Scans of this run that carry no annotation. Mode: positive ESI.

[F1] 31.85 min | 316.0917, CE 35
297.3097 100
260.8806 32
298.3465 32
279.2452 31
275.0633 27
301.0036 22
132.1011 21
133.1216 16
273.0467 14
288.1563 11
258.8848 10
255.2776 9
272.0271 9
245.1277 8
152.1198 8
248.8987 8
269.1538 6
252.2104 6
261.7859 6
114.1072 6
256.1468 6
271.2878 6

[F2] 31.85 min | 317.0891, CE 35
299.2050 100
271.2231 84
260.8333 82
298.3567 72
300.9733 43
275.9773 42
309.1366 28
293.8154 27
222.9492 26
241.0968 24
281.3172 23
296.2623 21
305.0645 21
297.3604 20
112.9990 20
235.1563 14
252.7585 14
287.2470 14
245.2893 14
230.0219 12
133.1309 12
273.0879 12

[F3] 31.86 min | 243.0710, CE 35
201.8807 100
225.1765 72
222.2460 34
203.0190 22
215.0847 22
173.1661 20
212.1904 16
198.9873 10
149.0867 9
206.8940 9
159.1729 8
197.1251 7
179.2283 6
234.2033 5
193.0697 4
76.9438 4
182.9814 3
226.1849 3
135.0893 3
179.9691 3
221.1724 2
213.2381 2

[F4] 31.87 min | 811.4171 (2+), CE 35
736.6224 100
680.5317 29
679.7897 25
737.4875 24
788.1857 20
1164.5515 16
666.0915 12
1165.5472 9
722.3919 9
793.1396 6
1065.4675 6
723.0952 6
1221.6270 6
1066.4976 5
801.7562 5
789.0837 4
1222.5282 4
727.8853 4
994.4602 4
794.0407 3
1166.5343 3
995.5247 2

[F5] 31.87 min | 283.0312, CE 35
267.0029 100
266.0374 14
251.1476 8
219.0068 8
265.1711 6
208.8009 6
267.9816 4
247.1266 3

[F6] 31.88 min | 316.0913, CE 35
297.1517 100
298.1660 89
273.1691 42
261.1933 37
274.9758 36
298.8921 26
242.0010 26
279.1578 26
301.2345 21
288.2539 20
250.8011 18
249.2285 17
272.0449 17
256.1860 15
213.8514 14
270.2713 14
279.9972 13
173.1064 9
168.9206 8
253.9709 8
258.8618 7
246.9116 7

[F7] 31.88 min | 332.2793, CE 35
314.2951 100
132.1122 6
296.3072 4

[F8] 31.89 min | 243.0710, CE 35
201.8783 100
225.1400 77
230.9963 38
222.1244 25
202.9773 23
235.2510 21
153.1609 11
219.2388 10
213.1247 9
102.0880 8
227.0390 8
169.2098 7
171.1148 6
161.1073 6
214.9742 6
233.2690 6
143.0633 6
198.9260 5
145.1678 5
214.0152 5
117.0727 5
223.2423 4

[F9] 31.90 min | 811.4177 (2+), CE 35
736.5928 100
680.0623 45
737.4879 22
788.1538 21
1164.4963 17
666.0007 13
1165.5629 11
723.1252 10
680.9896 8
1065.4878 6
801.6905 6
1221.5692 6
793.5687 6
1222.4708 5
722.3979 5
789.0833 5
994.4650 4
1066.5330 4
727.7200 3
728.5284 3
1166.5371 3
666.9288 3

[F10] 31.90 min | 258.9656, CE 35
250.2433 100
251.1643 14
218.0109 13
230.9812 9
197.2090 9
213.0883 6
215.1072 6
185.0888 5
241.1163 5
243.8851 4
240.1693 3
223.2645 3
235.8973 3
203.0944 3
229.2441 2
162.9947 2

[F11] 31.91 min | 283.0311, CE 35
267.0217 100
266.0267 19
251.0701 6
264.9881 5
268.0486 3

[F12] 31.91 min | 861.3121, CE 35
829.3318 100
830.0358 41
843.3747 36
811.1827 30
726.3384 28
821.4506 22
844.6812 17
535.4180 16
690.8456 12
632.9128 11
809.4192 9
670.1009 8
599.3918 8
765.4028 8
288.9240 8
650.2742 8
442.8296 8
712.1505 7
515.8971 7
825.2696 7
786.8504 6
743.3731 5

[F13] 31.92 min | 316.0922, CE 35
297.1171 100
298.0979 56
261.0031 28
273.1417 21
289.2002 17
279.9200 16
275.1133 16
276.0141 15
300.0591 15
232.7825 13
308.3254 12
288.0572 12
294.3010 12
257.1091 11
284.1647 10
226.9626 10
216.0169 10
240.2502 9
258.0956 9
295.9811 8
249.1595 8
132.0258 7

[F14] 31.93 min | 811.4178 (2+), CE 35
736.6135 100
680.0852 50
788.1257 17
1164.5168 17
737.5004 15
722.6431 11
1165.5618 8
1065.4656 8
666.5005 8
681.0638 8
793.6487 7
1221.6218 6
665.7658 6
801.7377 6
1066.4471 4
788.9967 4
1222.6216 4
728.0112 4
994.4517 4
723.7029 3
1166.5244 3
308.2648 2

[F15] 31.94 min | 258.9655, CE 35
250.0845 100
217.8386 40
241.0535 21
197.1530 14
231.0997 13
251.0370 10
185.0072 6
186.8923 5
239.9310 5
189.0129 4
213.2095 4
203.2287 4
223.1537 4
161.0834 3
227.2675 3
155.1019 3
195.0504 3
122.8667 3
229.0822 3
174.9962 2
149.1710 2
162.9550 2

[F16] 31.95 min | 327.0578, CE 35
178.9709 100
236.7945 97
113.1151 14
163.0179 14
236.1309 13
117.1013 10
119.0597 9
145.0835 7
115.1200 5
250.9653 5
309.2671 5
147.0601 3
270.1335 2
281.1392 2

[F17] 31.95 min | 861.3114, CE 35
829.4410 100
842.8979 45
806.6791 36
662.8510 29
788.9752 26
790.0197 25
779.8444 16
557.0422 15
570.3176 14
544.4411 13
751.4445 13
555.5427 13
730.1617 10
822.5948 9
636.6291 8
814.8726 8
730.8436 7
845.4518 7
678.7939 7
785.3028 7
817.4426 7
725.1631 7

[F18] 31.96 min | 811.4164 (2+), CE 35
736.6032 100
680.5052 30
679.7693 24
737.5671 19
1164.5754 15
722.5970 13
666.0211 12
788.5557 11
787.8040 9
1065.5444 8
1165.5527 7
727.7691 6
793.1956 6
1221.5758 6
1166.6176 5
1066.4851 4
802.1084 4
1222.5544 3
794.0825 3
994.4672 3
723.5379 3
681.3922 3

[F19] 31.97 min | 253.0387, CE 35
235.1389 100
237.0909 54
217.2476 35
197.1171 33
225.2428 25
211.9857 24
243.7439 18
151.0642 17
211.1436 16
113.0412 16
163.0477 11
195.0327 11
207.1942 11
223.2171 10
155.0599 10
169.1745 9
183.0437 8
161.1518 8
208.1736 8
182.1023 8
152.0981 8
193.2382 7

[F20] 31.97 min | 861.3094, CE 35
829.4502 100
843.2464 44
680.6215 28
677.0674 24
842.3675 22
560.7062 21
698.2867 19
825.4319 16
817.0157 10
549.5184 8
636.2887 6
770.6208 6
419.2241 5
699.3783 5
616.6982 5
719.8017 3

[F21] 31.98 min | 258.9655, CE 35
217.8719 100
250.0784 8
241.1106 3

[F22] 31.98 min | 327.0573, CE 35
179.0501 100
163.0267 16
117.0893 14
119.0136 12
113.1175 11
145.0873 6
251.0294 5
281.0911 5
309.3452 4
146.8986 3
269.2193 3
270.2047 3
284.1395 3
283.1541 2

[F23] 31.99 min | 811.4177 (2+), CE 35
736.6000 100
680.0952 45
788.1427 17
1164.5513 16
737.6153 16
722.6797 10
1165.5474 9
666.5128 7
793.2375 7
680.9473 7
1065.5100 7
1221.6458 6
665.7712 6
794.0683 4
1066.4269 4
788.9863 4
1222.6277 4
1166.5958 3
994.4211 3
727.6743 3
308.2601 3
801.9907 3

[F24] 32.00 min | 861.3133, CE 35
829.5603 100
825.5892 84
738.4280 69
691.6559 65
843.2888 61
844.1032 49
811.5046 42
842.3036 40
706.9960 37
600.7556 35
737.3788 32
836.3216 31
638.9393 29
815.3155 28
498.8505 27
824.3777 21
570.8595 19
607.6922 17
694.9343 13
580.7668 13
618.9818 11
623.8137 7

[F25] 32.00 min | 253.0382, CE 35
235.1899 100
217.1888 45
236.9582 41
212.0711 40
150.8896 27
224.9810 25
113.1239 22
244.8996 21
209.0483 17
197.1628 16
207.0763 14
95.1264 14
208.0928 12
229.8677 12
231.9985 10
199.2187 9
182.2027 9
183.1927 9
179.0924 8
140.9762 8
175.1219 8
204.9784 7

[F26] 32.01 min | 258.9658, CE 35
250.1107 100
217.9480 47
231.0536 37
241.1661 19
187.0556 12
185.0839 8
216.7982 8
222.9857 6
197.0274 6
160.9925 6
175.0550 5
189.1466 5
203.1955 4
200.9379 4
200.2448 4
218.8513 4
243.9179 4
173.9509 3
215.2567 3
176.9269 3
213.0673 3
147.1611 3

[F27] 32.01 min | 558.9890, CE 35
471.7436 100
462.3564 65
503.3923 17
546.7626 17
465.7669 14
456.3724 11
462.9857 10
547.4675 9
537.6879 5
509.3371 5
472.7105 5
498.1956 4
457.0966 4
536.8215 4
466.4166 3
489.2798 2

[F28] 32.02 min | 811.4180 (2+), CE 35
736.5748 100
680.0865 49
737.4774 19
788.1260 18
1164.5283 17
722.5952 12
681.0314 11
666.0290 11
1165.5701 11
1065.5479 8
793.6473 7
1221.5645 7
789.1237 6
802.0031 5
727.8815 5
994.5252 4
1066.5038 4
308.2048 3
792.9026 3
1222.5616 3
1166.6792 3
456.2958 3

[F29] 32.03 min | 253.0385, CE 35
235.1439 100
151.1654 29
212.0914 25
237.1479 24
225.1570 24
217.1681 23
207.0414 22
197.2157 19
244.8353 19
243.9359 16
208.9811 11
182.1958 11
195.2027 11
163.1086 10
211.1242 9
183.0340 7
178.9086 7
157.1394 6
221.0380 6
185.0203 6
123.0269 5
245.7770 5

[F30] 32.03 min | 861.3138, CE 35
829.4121 100
690.2711 64
830.0998 59
823.3495 33
729.9651 33
537.1884 31
486.7979 25
699.3293 21
815.9280 21
816.5643 19
826.4777 18
824.0413 17
773.0085 16
598.3170 14
413.1182 10
522.2809 8
716.7864 7
702.7851 6
447.0794 5
703.5503 5

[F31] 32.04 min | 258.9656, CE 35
250.0387 100
241.1312 18
231.0210 16
218.0314 16
184.8507 9
223.0511 9
189.0239 8
197.0780 8
212.9790 5
160.8281 5
202.7652 5
217.0543 5
201.1109 5
174.9863 4
224.9724 4
162.8830 4
183.0243 4
187.0248 4
171.0892 3
130.8804 3
144.9396 2
198.1329 2

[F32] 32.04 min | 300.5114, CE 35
284.1548 100
282.1250 6
258.9105 5
259.8663 4
244.1573 4
272.0052 3
242.9886 3
260.8539 3
173.2160 3

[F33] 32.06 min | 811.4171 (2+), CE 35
737.0748 100
680.1134 81
736.3204 79
788.1517 30
1164.5724 28
722.6202 18
1165.5830 15
793.6218 11
1065.5052 11
681.0506 11
1221.6169 10
666.5084 9
665.7908 9
801.6874 9
728.0723 7
1222.5983 7
1066.5259 6
738.0592 6
1166.5286 5
308.2217 4
994.5745 4
789.1860 4

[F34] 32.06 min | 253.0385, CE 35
235.1454 100
211.9411 42
236.9982 41
225.1294 27
151.1656 24
179.0179 18
245.1198 18
207.0880 16
243.8801 15
113.0441 15
208.2115 14
197.1274 13
155.0348 12
211.0362 10
147.1202 10
238.1178 9
111.0763 9
95.0902 9
195.1366 8
209.1332 8
121.1460 7
162.9452 6

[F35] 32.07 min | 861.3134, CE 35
829.5599 100
842.8405 18
798.0237 17
657.6971 17
661.1815 13
830.1971 13
766.9814 13
649.6611 12
737.0544 11
706.7448 11
534.3995 10
741.0751 10
689.0574 9
675.7953 9
414.9633 9
815.5494 8
584.0612 7
563.8848 7
577.9785 6
787.8876 6
730.8702 6
742.9655 5

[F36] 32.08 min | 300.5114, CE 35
284.1279 100
283.2458 13
243.1826 9
259.9156 8
254.9709 6
258.9005 5
271.8715 4
253.8775 3
243.9865 3
188.9568 3
279.8204 3
202.7578 3
256.1412 3
273.1404 3
256.9755 3
172.1733 2
285.1781 2

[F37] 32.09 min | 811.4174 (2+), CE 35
736.5866 100
680.0776 51
737.4879 17
1164.5620 16
788.1093 16
722.6231 15
1165.5295 12
666.4783 9
681.1050 9
665.7873 8
1065.4851 8
801.7064 7
793.1758 7
1221.5463 6
789.1212 5
1066.5427 5
1222.5453 4
994.5396 4
1166.5532 4
308.1233 3
793.9058 3
727.5620 3

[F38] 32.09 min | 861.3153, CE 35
829.4250 100
834.9412 25
843.1157 22
730.3431 20
728.9389 18
838.2642 14
669.8777 13
606.9695 9
809.4423 9
720.5253 9
483.8949 8
363.2167 8
334.9810 6
634.1520 6
830.1191 6
431.1729 6
484.9108 4
788.7811 4
844.0098 3
503.7004 3
814.8497 3
570.9972 2

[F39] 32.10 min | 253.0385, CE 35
235.1979 100
236.9847 49
212.0808 42
217.1886 38
245.0108 28
225.0663 27
151.0452 23
207.2152 20
211.1452 18
243.9062 13
182.7766 12
209.0830 11
237.8961 10
161.1949 10
208.1879 9
113.0753 9
131.1104 8
109.1292 7
135.1582 7
123.1234 7
195.1073 7
167.1863 6

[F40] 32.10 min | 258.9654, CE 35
217.8692 100
250.1127 13
241.2063 3

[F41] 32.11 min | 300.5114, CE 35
284.0136 100
259.7957 17
259.0230 11
282.2032 9
188.9414 3
244.2079 3
188.0760 3
252.8934 3
256.0917 2
280.9151 2

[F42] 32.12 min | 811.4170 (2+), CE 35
736.5916 100
680.1011 52
737.4843 21
1164.5217 20
788.1207 19
665.8534 10
1165.5347 10
680.9570 9
1065.4924 9
723.0864 8
722.3765 8
666.5886 7
794.0820 6
1221.5957 6
793.3888 5
801.9687 5
727.6286 5
1222.6128 4
1066.4810 4
1166.5021 4
789.1418 4
994.4514 4

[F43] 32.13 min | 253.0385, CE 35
235.2225 100
237.0553 68
225.2074 47
217.1580 33
197.1214 31
212.0993 30
211.0442 23
151.1343 22
244.2003 20
208.1671 17
207.1346 14
113.1145 11
232.0499 10
208.9643 9
123.0434 8
169.2159 8
185.1171 7
179.0902 7
177.1600 7
194.9804 6
245.2224 6
162.9960 6

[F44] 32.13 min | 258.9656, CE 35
249.9890 100
217.9744 33
241.2054 24
230.7373 18
250.7842 17
163.0037 12
223.2189 10
215.0543 10
187.0538 8
251.7614 8
213.1447 7
238.9539 7
217.1173 6
197.0848 6
245.1981 5
228.8629 5
188.8285 4
184.9766 4
180.9990 4
188.1662 4
174.1309 3
157.1174 3

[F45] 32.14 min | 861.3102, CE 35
829.4380 100
833.6480 46
821.5209 46
825.4339 37
842.0699 33
730.5048 23
737.1328 22
786.0154 17
802.0688 15
398.1957 15
444.7932 14
485.8484 13
731.4572 12
650.2632 11
530.7714 9
617.5690 9
816.6002 8
668.4338 7
705.0317 6
576.1246 6
620.2421 6
672.4390 4

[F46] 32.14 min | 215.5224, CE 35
207.0540 100
186.0623 80
174.9695 80
198.0556 57
199.1646 19
111.9785 16
171.0545 15
172.0772 14
157.0480 12
168.0253 11
158.9776 11
173.0585 10
207.8571 10
181.9664 9
181.0999 9
206.0951 9
187.0783 8
200.0843 8
180.1422 7
169.1207 6
160.1198 6
197.1517 5

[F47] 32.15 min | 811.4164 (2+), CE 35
736.5657 100
680.0562 47
737.5082 20
788.1520 15
1164.5142 15
722.6302 12
665.9818 12
680.9836 10
1165.4884 9
1065.4966 8
793.6220 7
1222.5793 6
728.0350 6
788.9774 6
1221.5916 5
801.6373 4
1066.5828 3
308.1675 3
1166.5172 3
994.2947 3
723.5157 3
792.8643 3

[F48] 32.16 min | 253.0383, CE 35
235.1162 100
236.9246 64
212.1444 27
225.1465 23
197.2270 21
207.0295 20
238.0925 20
217.1152 20
244.2514 14
195.0320 11
175.1321 10
163.1391 10
176.9635 10
132.9789 9
127.1712 8
122.9985 8
209.1735 7
179.1191 7
221.2223 7
135.1137 7
109.0626 6
107.1261 6

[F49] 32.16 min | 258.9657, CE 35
249.9664 100
217.9600 48
230.9451 20
241.0788 19
197.0327 16
215.1721 12
187.0771 9
184.9799 9
160.9763 8
203.1522 6
223.0425 6
243.1647 5
227.2300 4
162.9671 4
230.2296 4
240.1680 3
188.9941 3
129.1170 3
113.0707 3
194.8905 2
208.1636 2
147.1648 2

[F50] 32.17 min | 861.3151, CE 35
829.5687 100
842.4916 20
825.8528 16
653.5301 15
786.4977 15
723.6349 13
805.9786 12
629.2186 10
711.9222 9
748.7353 8
589.0223 7
840.0106 6
807.4327 6
697.1611 5
362.9722 4
635.3261 4
364.3176 4
830.6567 4
717.6289 4
637.1772 3
545.9501 2
385.3870 2

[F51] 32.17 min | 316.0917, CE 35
298.3517 100
260.9602 96
297.2827 92
272.7016 89
280.2380 89
275.0456 68
288.2977 55
269.9413 47
278.9743 36
289.0580 34
254.9076 28
238.0951 27
203.9132 26
307.1546 26
289.9398 24
250.1020 24
286.7560 22
187.0452 18
242.0767 17
213.2316 16
171.0090 15
300.8533 15

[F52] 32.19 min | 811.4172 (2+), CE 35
736.3853 100
737.0428 87
680.1055 81
788.1432 36
1164.6025 27
666.1251 21
681.0071 19
1165.5665 17
1065.5105 13
723.0923 13
793.1483 13
722.4260 11
1221.6099 10
801.7046 7
737.9005 7
1222.5443 6
994.5032 6
1066.5059 5
794.0829 5
1166.5104 5
789.3165 4
308.0803 4

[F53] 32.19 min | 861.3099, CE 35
829.5916 100
845.3365 29
759.8338 23
842.9427 21
486.5773 18
749.6497 16
830.9011 15
786.2020 14
770.9129 14
712.5240 13
841.1163 13
627.8828 12
667.1657 12
516.1079 10
832.1135 10
679.4252 10
539.4722 9
403.4609 9
816.0159 8
607.0024 7
785.3174 7
680.5755 7

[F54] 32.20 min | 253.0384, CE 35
235.1974 100
236.9561 40
217.1984 30
212.0509 28
197.1860 25
225.1577 23
245.2237 19
151.0923 18
207.1408 15
208.2652 15
161.1536 13
179.0849 12
211.0076 11
193.2148 10
163.0335 9
189.0732 8
182.2017 8
157.1656 7
147.1323 7
221.1357 7
145.1836 7
223.1500 6

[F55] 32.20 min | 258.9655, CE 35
250.1706 100
217.9293 98
230.9730 24
241.0284 19
197.0781 12
215.2346 8
147.0880 7
222.9867 7
203.1651 7
227.2251 6
217.1728 6
213.1598 6
187.2364 5
160.9511 5
189.0570 5
239.1433 4
145.0761 4
129.1354 4
205.1615 3
162.9545 3
157.0977 3
243.0193 3

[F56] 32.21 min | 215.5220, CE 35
174.9909 100
185.9368 84
207.1630 83
198.1673 55
168.0419 25
171.1500 22
205.9960 20
187.9070 20
199.1105 15
187.0790 13
181.1226 11
112.0727 11
173.9702 11
200.0853 11
208.0160 10
189.1882 10
144.8656 10
157.0257 8
160.1110 7
153.0850 7
169.1927 5
172.1246 5

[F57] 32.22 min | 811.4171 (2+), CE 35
736.5723 100
680.5081 28
679.8178 26
737.5010 21
788.1330 17
1164.4973 15
666.0916 12
722.6634 10
1165.5380 10
1065.4841 10
793.6482 8
1221.5502 7
789.0873 6
801.6476 6
1222.5907 5
1066.5381 4
792.9009 4
681.4413 4
727.7784 3
994.4627 3
666.9434 3
1166.6429 3

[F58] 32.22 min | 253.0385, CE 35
235.1486 100
217.2043 36
237.0828 33
243.8739 28
212.0121 27
151.1069 26
225.0557 22
113.0607 20
211.1115 20
207.1694 17
238.1879 13
195.1586 13
189.1916 12
149.1956 9
107.1120 8
236.0888 8
169.1174 8
147.0748 8
119.0639 8
229.9258 7
137.1026 6
231.8447 6

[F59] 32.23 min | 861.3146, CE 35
829.5225 100
842.8759 36
577.9964 25
345.2621 23
844.3500 18
817.5427 15
737.4103 12
551.2982 8
802.5840 8
798.4509 8
845.8326 8
620.7717 5
746.4330 4
807.1873 3
672.8438 2

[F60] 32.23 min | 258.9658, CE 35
217.9324 100
250.2309 41
241.0826 12
230.9086 10
175.0074 7
213.0430 5
197.0973 3
223.1038 3
185.0404 3
227.0671 3
215.1990 3
189.0080 2

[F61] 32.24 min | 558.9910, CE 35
471.8057 100
462.2035 51
462.8234 39
546.6315 19
503.1577 12
456.4027 12
509.4418 10
503.8651 9
547.4292 8
428.8015 7
537.5410 6
466.2972 4
543.1474 3
543.9636 3
545.9864 3
472.9598 3
510.1297 2
338.9363 2

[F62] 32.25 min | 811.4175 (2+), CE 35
736.5757 100
680.5208 31
679.8026 29
737.5196 23
722.6172 16
1164.5366 16
1165.5549 12
787.8400 11
788.6500 11
666.4654 8
1065.5405 8
665.7891 7
793.0967 7
801.7463 6
1221.5924 5
794.1832 5
727.7748 4
1066.5758 4
1166.5271 4
1222.5958 4
723.5369 3
308.1826 3

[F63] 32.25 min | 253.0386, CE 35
235.0577 100
237.0156 40
212.0070 27
225.0975 25
150.9852 20
211.2617 18
207.2496 12
209.0342 11
179.1543 10
244.0038 10
208.1958 9
109.0890 8
113.0961 6
165.1771 6
161.1791 5
222.9949 5
229.9004 5
183.1787 4
221.1995 4
141.1601 4
93.0591 3
195.0940 3

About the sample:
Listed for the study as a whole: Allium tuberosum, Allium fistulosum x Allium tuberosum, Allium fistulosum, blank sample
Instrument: LTQ-FT (Thermo Fisher Scientific)
Sample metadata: cultivar: Nissatonegi; organism: Allium fistulosum; tissue: leaf
Study: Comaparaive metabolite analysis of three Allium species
